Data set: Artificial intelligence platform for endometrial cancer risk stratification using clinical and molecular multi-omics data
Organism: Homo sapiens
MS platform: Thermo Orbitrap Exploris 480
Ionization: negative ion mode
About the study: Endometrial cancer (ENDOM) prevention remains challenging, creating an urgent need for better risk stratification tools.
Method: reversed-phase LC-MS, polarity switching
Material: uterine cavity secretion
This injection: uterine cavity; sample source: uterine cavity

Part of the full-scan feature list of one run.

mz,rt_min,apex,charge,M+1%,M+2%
78.959,0.20,8.1e5,-,-,-
74.025,0.20,5.6e5,-,-,-
74.025,0.35,5.3e5,-,-,-
78.959,0.41,7.7e5,-,-,-
291.083,0.48,7.3e5,-,-,-
332.977,0.57,7.3e5,-,-,-
359.015,0.57,6.3e5,-,-,-
231.978,0.57,5.9e5,-,-,-
236.992,0.59,5.1e6,1,16,17
343.037,0.59,1.8e6,1,31,25
301.027,0.59,1.8e6,1,29,46
400.998,0.59,1.4e6,1,20,-
318.995,0.59,1.2e6,1,22,-
176.981,0.59,8.2e5,-,-,-
187.010,0.59,7.5e5,-,-,-
194.982,0.59,7.2e5,-,-,-
396.981,0.60,1.2e6,-,-,-
483.002,0.60,9.2e5,-,-,-
407.020,0.60,6.7e5,-,-,-
507.043,0.60,6.6e5,1,43,-
435.966,0.60,6.4e5,-,-,-
489.023,0.60,5.7e5,-,-,-
478.984,0.61,2.1e6,1,17,-
145.098,0.61,1.4e6,-,-,-
529.038,0.62,4.6e6,1,25,15
611.040,0.62,3.0e6,1,32,16
693.043,0.62,2.4e6,1,43,28
775.046,0.62,1.6e6,-,-,-
347.011,0.62,7.2e5,-,-,-
724.993,0.62,6.9e5,-,-,-
593.020,0.62,6.3e5,-,-,-
772.998,0.62,6.1e5,-,-,-
806.996,0.62,5.9e5,-,-,-
855.001,0.62,5.3e5,-,-,-
955.028,0.62,5.3e5,-,-,-
961.047,0.63,4.8e6,1,27,8
828.989,0.63,4.1e6,1,19,17
463.009,0.63,3.7e6,1,21,22
1059.024,0.63,3.2e6,1,28,-
1043.050,0.63,2.4e6,1,33,-
545.012,0.63,1.8e6,1,31,-
709.018,0.63,1.7e6,1,33,30
627.015,0.63,1.7e6,1,23,24
1125.052,0.63,1.3e6,-,-,-
791.020,0.63,1.3e6,-,-,-
79.449,0.63,1.2e6,-,-,-
127.001,0.63,1.2e6,-,-,-
857.049,0.63,1.1e6,1,43,-
844.962,0.63,1.0e6,-,-,-
762.959,0.63,8.9e5,-,-,-
511.017,0.63,8.6e5,-,-,-
455.013,0.63,8.5e5,-,-,-
642.990,0.63,8.5e5,-,-,-
873.023,0.63,8.0e5,1,45,-
675.023,0.63,7.0e5,-,-,-
939.052,0.63,7.0e5,1,43,-
619.019,0.63,6.0e5,-,-,-
238.994,0.63,5.8e5,-,-,-
625.186,0.63,5.7e5,-,-,-
664.983,0.64,5.4e6,1,22,16
746.986,0.64,5.4e6,1,16,20
977.021,0.64,5.2e6,1,31,15
320.997,0.64,4.5e6,-,-,-
582.980,0.64,4.0e6,1,18,18
910.992,0.64,3.1e6,1,23,25
992.995,0.64,2.7e6,1,25,-
156.991,0.64,2.4e6,-,-,-
500.977,0.64,2.1e6,-,-,-
473.110,0.64,2.1e6,-,-,-
1141.027,0.64,1.8e6,1,29,-
391.108,0.64,1.7e6,-,-,-
70.338,0.64,1.6e6,-,-,-
1074.997,0.64,1.6e6,-,-,-
555.114,0.64,1.4e6,1,20,-
418.974,0.64,1.3e6,-,-,-
373.010,0.64,1.2e6,-,-,-
926.966,0.64,1.1e6,-,-,-
719.119,0.64,1.0e6,-,-,-
1156.999,0.64,9.4e5,-,-,-
72.113,0.64,8.9e5,-,-,-
81.224,0.64,8.5e5,-,-,-
537.017,0.64,8.5e5,-,-,-
287.110,0.64,7.7e5,-,-,-
1008.968,0.64,7.4e5,-,-,-
291.007,0.64,7.3e5,-,-,-
735.094,0.64,7.1e5,-,-,-
701.022,0.64,6.5e5,-,-,-
309.104,0.64,6.2e5,-,-,-
598.953,0.64,5.7e5,-,-,-
883.125,0.64,5.4e5,-,-,-
716.997,0.64,5.3e5,-,-,-
1100.026,0.64,5.2e5,-,-,-
145.098,0.65,3.4e6,-,-,-
213.086,0.65,2.3e6,-,-,-
131.083,0.65,1.2e6,-,-,-
377.092,0.65,6.5e5,-,-,-
364.979,0.66,5.1e6,-,-,-
526.988,0.66,5.0e6,-,-,-
259.022,0.66,4.6e6,-,-,-
282.975,0.66,3.0e6,-,-,-
273.038,0.66,3.0e6,-,-,-
198.976,0.66,2.7e6,-,-,-
378.956,0.66,2.4e6,-,-,-
300.049,0.66,2.0e6,-,-,-
256.934,0.67,5.0e6,-,-,-
234.869,0.67,3.7e6,-,-,-
396.896,0.67,3.3e6,-,-,-
258.931,0.67,3.2e6,-,-,-
398.893,0.67,2.9e6,-,-,-
227.984,0.67,2.7e6,-,-,-
236.866,0.67,2.4e6,-,-,-
165.040,0.67,2.0e6,-,-,-
414.867,0.67,1.5e6,-,-,-
412.870,0.67,1.5e6,-,-,-
294.825,0.67,1.4e6,-,-,-
189.989,0.67,1.3e6,-,-,-
316.873,0.67,1.2e6,-,-,-
400.890,0.67,1.2e6,-,-,-
478.899,0.67,1.0e6,-,-,-
365.948,0.67,9.9e5,-,-,-
250.843,0.67,9.3e5,-,-,-
494.874,0.67,8.3e5,-,-,-
359.914,0.67,6.0e5,-,-,-
496.870,0.67,5.7e5,-,-,-
204.005,0.69,5.4e6,-,-,-
206.011,0.69,3.8e6,-,-,-
374.848,0.69,3.7e6,-,-,-
192.989,0.69,3.6e6,-,-,-
288.769,0.69,3.5e6,-,-,-
161.046,0.69,3.2e6,-,-,-
332.864,0.69,3.0e6,-,-,-
318.887,0.69,2.9e6,-,-,-
350.804,0.69,2.9e6,-,-,-
372.852,0.69,2.5e6,-,-,-
330.867,0.69,2.5e6,-,-,-
283.945,0.69,2.4e6,-,-,-
366.778,0.69,2.4e6,-,-,-
482.696,0.69,2.4e6,-,-,-
154.881,0.69,2.2e6,-,-,-
352.801,0.69,2.1e6,-,-,-
390.823,0.69,2.1e6,-,-,-
484.693,0.69,2.1e6,-,-,-
506.740,0.69,2.1e6,-,-,-
348.807,0.69,2.0e6,-,-,-
624.654,0.69,2.0e6,-,-,-
277.911,0.69,1.8e6,-,-,-
236.884,0.69,1.8e6,-,-,-
508.737,0.69,1.8e6,-,-,-
500.667,0.69,1.7e6,-,-,-
206.002,0.69,1.7e6,-,-,-
343.901,0.69,1.7e6,-,-,-
228.813,0.69,1.6e6,-,-,-
640.629,0.69,1.6e6,-,-,-
542.652,0.69,1.6e6,-,-,-
285.942,0.69,1.6e6,-,-,-
368.775,0.69,1.6e6,-,-,-
564.699,0.69,1.6e6,-,-,-
540.654,0.69,1.6e6,-,-,-
253.010,0.69,1.6e6,-,-,-
600.610,0.69,1.5e6,-,-,-
241.961,0.69,1.5e6,-,-,-
174.931,0.69,1.5e6,-,-,-
432.807,0.69,1.4e6,-,-,-
622.657,0.69,1.4e6,-,-,-
468.719,0.69,1.4e6,-,-,-
466.721,0.69,1.4e6,-,-,-
522.714,0.69,1.3e6,-,-,-
364.781,0.69,1.3e6,-,-,-
602.608,0.69,1.3e6,-,-,-
638.631,0.69,1.2e6,-,-,-
504.743,0.69,1.2e6,-,-,-
424.737,0.69,1.1e6,-,-,-
486.690,0.69,1.1e6,-,-,-
558.625,0.69,1.1e6,-,-,-
544.649,0.69,1.1e6,-,-,-
426.734,0.69,1.1e6,-,-,-
408.763,0.69,1.1e6,-,-,-
626.652,0.69,1.1e6,-,-,-
417.834,0.69,1.0e6,-,-,-
524.711,0.69,1.0e6,-,-,-
312.814,0.69,9.9e5,-,-,-
368.757,0.69,9.8e5,-,-,-
176.928,0.69,9.8e5,-,-,-
156.028,0.69,9.8e5,-,-,-
664.673,0.69,9.3e5,-,-,-
395.825,0.69,9.0e5,-,-,-
510.734,0.69,8.9e5,-,-,-
393.828,0.69,8.9e5,-,-,-
186.038,0.69,8.7e5,-,-,-
470.716,0.69,8.5e5,-,-,-
168.944,0.69,8.2e5,-,-,-
236.065,0.69,8.1e5,-,-,-
299.919,0.69,7.8e5,-,-,-
248.885,0.69,7.5e5,-,-,-
469.758,0.69,7.1e5,-,-,-
606.683,0.69,7.0e5,-,-,-
440.711,0.69,6.8e5,-,-,-
533.751,0.69,6.7e5,-,-,-
397.823,0.69,6.5e5,-,-,-
606.714,0.69,5.9e5,-,-,-
464.724,0.69,5.8e5,-,-,-
475.792,0.69,5.8e5,-,-,-
310.799,0.69,5.8e5,-,-,-
415.836,0.69,5.4e5,-,-,-
494.760,0.69,5.2e5,-,-,-
306.822,0.70,5.2e6,-,-,-
310.817,0.70,3.9e6,-,-,-
104.035,0.70,3.8e6,-,-,-
226.816,0.70,3.4e6,-,-,-
300.749,0.70,3.2e6,-,-,-
357.839,0.70,2.6e6,-,-,-
214.049,0.70,2.6e6,-,-,-
328.757,0.70,2.4e6,-,-,-
355.842,0.70,2.4e6,-,-,-
224.819,0.70,2.3e6,-,-,-
161.994,0.70,2.2e6,-,-,-
302.746,0.70,2.2e6,-,-,-
170.043,0.70,2.1e6,-,-,-
227.065,0.70,1.9e6,-,-,-
373.813,0.70,1.8e6,-,-,-
448.781,0.70,1.6e6,-,-,-
298.752,0.70,1.6e6,-,-,-
616.584,0.70,1.6e6,-,-,-
498.670,0.70,1.5e6,-,-,-
359.836,0.70,1.4e6,-,-,-
299.880,0.70,1.4e6,-,-,-
566.696,0.70,1.3e6,-,-,-
279.908,0.70,1.3e6,-,-,-
250.861,0.70,1.3e6,-,-,-
131.983,0.70,1.2e6,-,-,-
580.672,0.70,1.2e6,-,-,-
518.607,0.70,1.2e6,-,-,-
173.104,0.70,1.2e6,-,-,-
248.864,0.70,1.2e6,-,-,-
618.582,0.70,1.2e6,-,-,-
492.763,0.70,1.1e6,-,-,-
324.793,0.70,1.1e6,-,-,-
274.792,0.70,1.1e6,-,-,-
239.925,0.70,1.1e6,-,-,-
212.021,0.70,1.1e6,-,-,-
480.698,0.70,1.0e6,-,-,-
662.676,0.70,9.9e5,-,-,-
194.103,0.70,9.8e5,-,-,-
582.670,0.70,9.8e5,-,-,-
375.810,0.70,9.5e5,-,-,-
112.896,0.70,9.4e5,-,-,-
450.779,0.70,8.6e5,-,-,-
322.797,0.70,8.4e5,-,-,-
411.799,0.70,8.1e5,-,-,-
131.046,0.70,7.7e5,-,-,-
357.878,0.70,7.7e5,-,-,-
489.730,0.70,7.7e5,-,-,-
568.693,0.70,7.3e5,-,-,-
520.717,0.70,7.1e5,-,-,-
446.784,0.70,6.9e5,-,-,-
491.728,0.70,6.8e5,-,-,-
433.769,0.70,6.7e5,-,-,-
546.758,0.70,6.5e5,-,-,-
163.991,0.70,6.4e5,-,-,-
644.705,0.70,6.2e5,-,-,-
471.757,0.70,6.0e5,-,-,-
604.717,0.70,5.9e5,-,-,-
313.857,0.70,5.7e5,-,-,-
409.802,0.70,5.6e5,-,-,-
282.027,0.70,5.6e5,-,-,-
429.774,0.70,5.6e5,-,-,-
548.756,0.70,5.3e5,-,-,-
118.051,0.71,5.3e6,-,-,-
203.021,0.71,5.3e6,-,-,-
79.957,0.71,5.0e6,-,-,-
88.040,0.71,4.9e6,-,-,-
113.024,0.71,3.8e6,-,-,-
181.072,0.71,3.3e6,-,-,-
176.010,0.71,3.0e6,-,-,-
74.025,0.71,2.7e6,-,-,-
71.014,0.71,2.0e6,-,-,-
200.054,0.71,1.9e6,-,-,-
145.999,0.71,1.7e6,-,-,-
297.883,0.71,1.7e6,-,-,-
205.018,0.71,1.7e6,-,-,-
271.004,0.71,1.7e6,-,-,-
344.019,0.71,1.6e6,-,-,-
127.051,0.71,1.6e6,-,-,-
85.030,0.71,1.6e6,-,-,-
371.816,0.71,1.4e6,-,-,-
78.919,0.71,1.1e6,-,-,-
381.883,0.71,9.5e5,-,-,-
119.947,0.71,9.5e5,-,-,-
197.940,0.71,9.4e5,-,-,-
178.007,0.71,9.1e5,-,-,-
302.534,0.71,7.8e5,-,-,-
125.007,0.71,7.6e5,-,-,-
554.829,0.71,7.3e5,-,-,-
147.996,0.71,7.2e5,-,-,-
143.035,0.71,7.1e5,-,-,-
292.059,0.71,6.8e5,-,-,-
272.008,0.71,6.6e5,-,-,-
99.009,0.71,6.4e5,-,-,-
346.015,0.71,5.9e5,-,-,-
286.060,0.72,3.3e6,-,-,-
151.061,0.72,1.6e6,-,-,-
185.022,0.72,1.5e6,-,-,-
379.887,0.72,8.4e5,-,-,-
226.039,0.72,5.2e5,-,-,-
242.080,0.73,3.3e6,-,-,-
292.773,0.73,1.6e6,-,-,-
199.967,0.73,1.0e6,-,-,-
200.838,0.73,7.6e5,-,-,-
153.998,0.73,5.2e5,-,-,-
114.056,0.74,4.2e6,-,-,-
380.714,0.74,3.7e6,-,-,-
188.021,0.74,3.0e6,-,-,-
383.120,0.74,2.5e6,-,-,-
172.015,0.74,2.3e6,-,-,-
347.995,0.74,2.2e6,-,-,-
306.969,0.74,2.1e6,-,-,-
186.861,0.74,1.9e6,-,-,-
112.052,0.74,1.7e6,-,-,-
130.062,0.74,1.7e6,-,-,-
163.018,0.74,1.6e6,-,-,-
136.007,0.74,1.5e6,-,-,-
221.067,0.74,1.5e6,-,-,-
312.002,0.74,1.1e6,-,-,-
300.039,0.74,1.1e6,-,-,-
174.088,0.74,7.8e5,-,-,-
292.072,0.74,6.6e5,-,-,-
241.922,0.74,6.5e5,-,-,-
301.916,0.74,6.5e5,-,-,-
341.109,0.74,6.4e5,-,-,-
290.020,0.75,1.3e6,-,-,-
469.022,0.75,1.0e6,-,-,-
182.057,0.75,8.5e5,-,-,-
631.073,0.75,7.7e5,-,-,-
613.071,0.75,7.2e5,-,-,-
315.024,0.75,5.4e5,-,-,-
256.059,0.76,5.6e6,1,9,32
197.970,0.76,2.8e6,-,-,-
597.097,0.76,2.6e6,-,-,-
243.028,0.76,2.4e6,-,-,-
201.035,0.76,1.8e6,-,-,-
599.095,0.76,1.5e6,-,-,-
275.054,0.76,1.5e6,-,-,-
189.971,0.76,1.5e6,-,-,-
264.041,0.76,1.4e6,-,-,-
165.005,0.76,1.2e6,-,-,-
245.043,0.76,9.9e5,-,-,-
199.001,0.76,9.3e5,-,-,-
366.057,0.76,8.4e5,-,-,-
418.112,0.76,8.1e5,-,-,-
124.011,0.76,7.5e5,-,-,-
256.960,0.76,7.3e5,-,-,-
417.795,0.76,6.9e5,-,-,-
828.368,0.76,6.7e5,-,-,-
545.172,0.76,6.5e5,-,-,-
607.644,0.76,6.3e5,-,-,-
563.662,0.76,6.2e5,-,-,-
615.068,0.76,6.0e5,-,-,-
628.176,0.76,5.9e5,-,-,-
293.043,0.76,5.5e5,-,-,-
307.115,0.76,5.5e5,-,-,-
459.818,0.76,5.4e5,-,-,-
663.606,0.76,5.4e5,-,-,-
140.012,0.77,4.9e6,-,-,-
132.013,0.77,3.0e6,-,-,-
518.606,0.77,2.3e6,-,-,-
326.760,0.77,2.2e6,-,-,-
460.648,0.77,2.0e6,-,-,-
578.562,0.77,1.9e6,-,-,-
576.565,0.77,1.9e6,-,-,-
458.651,0.77,1.8e6,-,-,-
105.019,0.77,1.8e6,-,-,-
328.757,0.77,1.8e6,-,-,-
75.009,0.77,1.7e6,-,-,-
592.539,0.77,1.7e6,-,-,-
759.150,0.77,1.7e6,-,-,-
594.536,0.77,1.6e6,-,-,-
462.645,0.77,1.5e6,-,-,-
444.674,0.77,1.5e6,-,-,-
168.043,0.77,1.5e6,-,-,-
520.604,0.77,1.4e6,-,-,-
442.676,0.77,1.4e6,-,-,-
761.147,0.77,1.4e6,-,-,-
502.632,0.77,1.3e6,-,-,-
474.625,0.77,1.3e6,-,-,-
574.568,0.77,1.3e6,-,-,-
324.763,0.77,1.3e6,-,-,-
344.730,0.77,1.3e6,-,-,-
534.581,0.77,1.2e6,-,-,-
590.542,0.77,1.2e6,-,-,-
342.733,0.77,1.2e6,-,-,-
532.584,0.77,1.2e6,-,-,-
560.591,0.77,1.1e6,-,-,-
522.601,0.77,1.1e6,-,-,-
166.975,0.77,1.0e6,-,-,-
330.754,0.77,1.0e6,-,-,-
402.689,0.77,1.0e6,-,-,-
384.718,0.77,9.5e5,-,-,-
504.629,0.77,9.5e5,-,-,-
562.588,0.77,9.5e5,-,-,-
386.715,0.77,9.4e5,-,-,-
